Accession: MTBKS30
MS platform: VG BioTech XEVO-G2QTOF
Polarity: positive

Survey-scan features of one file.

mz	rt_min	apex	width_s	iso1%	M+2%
504.313	12.06	3.1e2	3	-	-
140.995	12.06	2.6e2	9	-	-
662.481	12.06	2.0e2	7	68	-
282.910	12.06	1.7e2	13	-	-
139.959	12.06	1.3e2	5	-	-
925.631	12.08	3.9e2	6	79	-
750.519	12.08	3.6e2	2	-	-
662.459	12.08	3.0e2	9	-	-
772.611	12.08	2.7e2	9	-	-
525.224	12.08	2.4e2	9	-	-
926.588	12.08	1.2e2	6	-	-
365.170	12.09	3.6e2	4	-	-
441.330	12.09	3.5e2	3	-	-
367.184	12.09	3.1e2	9	-	-
139.989	12.09	2.0e2	10	-	-
619.437	12.09	1.5e2	3	-	-
136.023	12.09	1.3e2	7	-	-
381.160	12.10	2.3e2	19	-	-
413.173	12.10	2.0e2	4	-	-
925.596	12.10	1.7e2	10	-	-
207.160	12.11	3.4e2	8	-	-
494.807	12.11	2.1e2	12	-	-
121.064	12.11	1.7e2	13	-	-
881.606	12.12	3.0e2	4	-	-
236.143	12.12	2.5e2	16	-	-
142.961	12.12	2.0e2	7	-	-
109.521	12.12	1.4e2	14	-	-
349.177	12.14	3.0e2	7	-	-
573.419	12.14	2.9e2	4	-	-
235.180	12.14	2.5e2	8	-	-
90.007	12.14	2.3e2	10	-	-
677.467	12.14	1.4e2	8	-	-
124.089	12.17	3.0e2	6	-	-
367.192	12.17	2.6e2	7	-	-
275.121	12.17	2.4e2	6	-	-
154.989	12.17	2.2e2	6	-	-
170.100	12.17	1.3e2	8	-	-
185.117	12.17	1.3e2	6	-	-
223.992	12.18	2.1e2	7	-	-
159.966	12.18	1.4e2	14	-	-
139.966	12.19	2.6e2	6	-	-
429.236	12.19	2.5e2	11	-	-
317.133	12.19	1.9e2	16	-	-
182.183	12.19	1.7e2	8	-	-
338.348	12.19	1.6e2	3	-	-
347.183	12.19	1.4e2	8	-	-
111.090	12.19	1.3e2	21	-	-
338.336	12.20	2.1e2	6	-	-
279.098	12.20	1.5e2	6	-	-
234.967	12.21	2.8e2	11	-	-
565.153	12.21	2.4e2	11	-	-
241.885	12.21	1.8e2	7	-	-
321.131	12.21	1.6e2	6	-	-
815.510	12.21	1.3e2	6	-	-
108.905	12.21	1.2e2	6	-	-
354.406	12.22	4.1e2	7	-	-
103.130	12.22	1.4e2	8	-	-
421.253	12.22	1.3e2	8	-	-
97.972	12.22	1.3e2	7	-	-
284.330	12.24	2.6e2	17	-	-
187.127	12.24	2.2e2	16	-	-
365.169	12.24	1.9e2	5	-	-
677.441	12.24	1.2e2	5	-	-
154.988	12.25	1.9e2	6	-	-
393.223	12.25	1.5e2	6	-	-
181.993	12.25	1.5e2	5	-	-
111.523	12.25	1.4e2	7	-	-
143.126	12.25	1.2e2	13	-	-
236.963	12.26	3.9e2	16	-	-
128.106	12.26	3.7e2	10	-	-
367.188	12.26	2.9e2	11	-	-
363.155	12.26	2.6e2	13	-	-
139.991	12.26	1.5e2	7	-	-
335.197	12.27	3.8e2	9	-	-
170.985	12.27	2.6e2	7	-	-
90.005	12.27	2.1e2	5	-	-
353.212	12.27	1.7e2	16	-	-
235.183	12.30	1.8e2	9	-	-
441.256	12.30	1.3e2	20	-	-
135.081	12.30	1.2e2	7	-	-
354.412	12.31	2.8e2	5	-	-
240.163	12.31	2.8e2	6	-	-
191.957	12.31	1.6e2	10	-	-
234.961	12.32	4.0e2	17	-	-
231.100	12.32	2.5e2	16	-	-
136.020	12.32	2.4e2	9	-	-
347.176	12.32	1.8e2	6	-	-
170.096	12.32	1.7e2	9	-	-
186.981	12.34	2.5e2	8	-	-
112.018	12.35	3.2e2	18	-	-
182.192	12.35	2.0e2	21	-	-
207.166	12.35	1.3e2	6	-	-
234.966	12.36	3.9e2	7	-	-
279.097	12.36	2.1e2	18	-	-
139.961	12.36	2.0e2	19	-	-
565.165	12.36	1.6e2	8	-	-
349.165	12.36	1.5e2	8	-	-
154.985	12.36	1.2e2	12	-	-
365.182	12.37	2.7e2	6	-	-
97.969	12.38	2.3e2	10	-	-
191.961	12.38	1.5e2	13	-	-
219.972	12.38	1.5e2	14	-	-
90.009	12.39	2.0e2	5	-	-
355.408	12.39	1.8e2	4	-	-
231.095	12.41	1.9e2	9	-	-
189.965	12.41	1.5e2	5	-	-
154.994	12.41	1.4e2	7	-	-
351.195	12.44	3.6e2	11	-	-
233.080	12.44	2.9e2	7	-	-
399.195	12.44	2.0e2	6	-	-
275.131	12.44	1.7e2	7	-	-
385.193	12.44	1.3e2	4	-	-
143.128	12.44	1.3e2	7	-	-
367.175	12.44	1.2e2	7	-	-
234.959	12.46	3.4e2	5	-	-
494.810	12.46	2.4e2	5	-	-
187.127	12.46	2.1e2	7	-	-
363.161	12.46	1.7e2	7	-	-
159.970	12.46	1.5e2	5	-	-
151.096	12.46	1.3e2	16	-	-
142.960	12.47	2.2e2	3	-	-
326.375	12.47	2.2e2	6	-	-
236.140	12.48	3.0e2	10	-	-
235.179	12.48	2.8e2	4	-	-
560.089	12.48	2.5e2	4	-	-
354.406	12.50	3.8e2	6	-	-
351.190	12.50	3.4e2	9	-	-
102.073	12.50	1.6e2	17	-	-
154.989	12.50	1.5e2	11	-	-
295.224	12.51	1.4e2	5	-	-
347.181	12.51	1.3e2	8	-	-
231.099	12.52	3.5e2	11	-	-
354.415	12.52	3.2e2	5	-	-
233.077	12.52	2.2e2	12	-	-
129.065	12.52	1.9e2	13	-	-
429.231	12.52	1.3e2	4	-	-
537.166	12.53	2.8e2	10	-	-
340.357	12.53	2.6e2	6	-	-
140.960	12.53	1.4e2	13	-	-
207.158	12.54	4.3e2	5	18	-
349.178	12.54	3.7e2	16	-	-
284.334	12.54	1.9e2	12	-	-
381.168	12.54	1.4e2	5	-	-
200.993	12.57	4.1e2	7	-	-
240.159	12.57	3.5e2	12	-	-
223.991	12.57	1.5e2	14	-	-
421.254	12.57	1.5e2	6	-	-
154.143	12.57	1.2e2	6	-	-
103.955	12.59	3.1e2	9	-	-
98.513	12.59	2.5e2	7	-	-
559.104	12.59	2.1e2	6	-	-
353.208	12.59	1.8e2	8	-	-
132.138	12.59	1.4e2	4	-	-
393.221	12.59	1.4e2	16	-	-
236.145	12.60	3.1e2	11	-	-
90.506	12.60	1.4e2	14	-	-
181.987	12.61	2.6e2	3	-	-
494.814	12.61	2.1e2	10	-	-
235.177	12.61	1.5e2	9	-	-
558.089	12.61	1.5e2	3	-	-
191.964	12.61	1.4e2	9	-	-
246.117	12.62	2.1e2	4	-	-
494.801	12.62	2.0e2	7	-	-
142.096	12.62	1.8e2	12	-	-
90.009	12.62	1.5e2	11	-	-
363.160	12.62	1.4e2	5	-	-
383.184	12.62	1.4e2	6	-	-
170.985	12.63	3.1e2	8	-	-
98.511	12.63	1.9e2	9	-	-
182.188	12.64	2.9e2	6	-	-
139.985	12.64	2.6e2	3	-	-
171.154	12.64	2.0e2	5	-	-
251.186	12.64	1.9e2	9	-	-
103.130	12.64	1.8e2	7	-	-
391.280	12.64	1.4e2	6	-	-
114.090	12.64	1.3e2	11	-	-
184.133	12.65	4.3e2	6	-	-
102.091	12.65	1.3e2	11	-	-
88.507	12.65	1.3e2	5	-	-
219.970	12.65	1.3e2	8	-	-
282.907	12.65	1.2e2	18	-	-
111.092	12.66	2.0e2	13	-	-
139.964	12.66	1.9e2	13	-	-
135.079	12.66	1.3e2	8	-	-
425.161	12.66	1.2e2	6	-	-
200.996	12.70	4.2e2	11	-	-
109.023	12.70	3.8e2	5	-	-
275.125	12.71	2.3e2	5	-	-
351.186	12.71	2.0e2	12	-	-
202.179	12.71	1.9e2	5	-	-
170.097	12.71	1.7e2	5	-	-
234.963	12.72	4.3e2	15	-	-
335.201	12.72	3.2e2	7	-	-
187.126	12.72	2.4e2	5	-	-
130.162	12.72	1.9e2	3	-	-
334.049	12.72	1.4e2	4	-	-
282.916	12.72	1.4e2	9	-	-
112.085	12.73	3.3e2	4	-	-
353.214	12.73	2.1e2	6	-	-
251.182	12.73	1.6e2	3	-	-
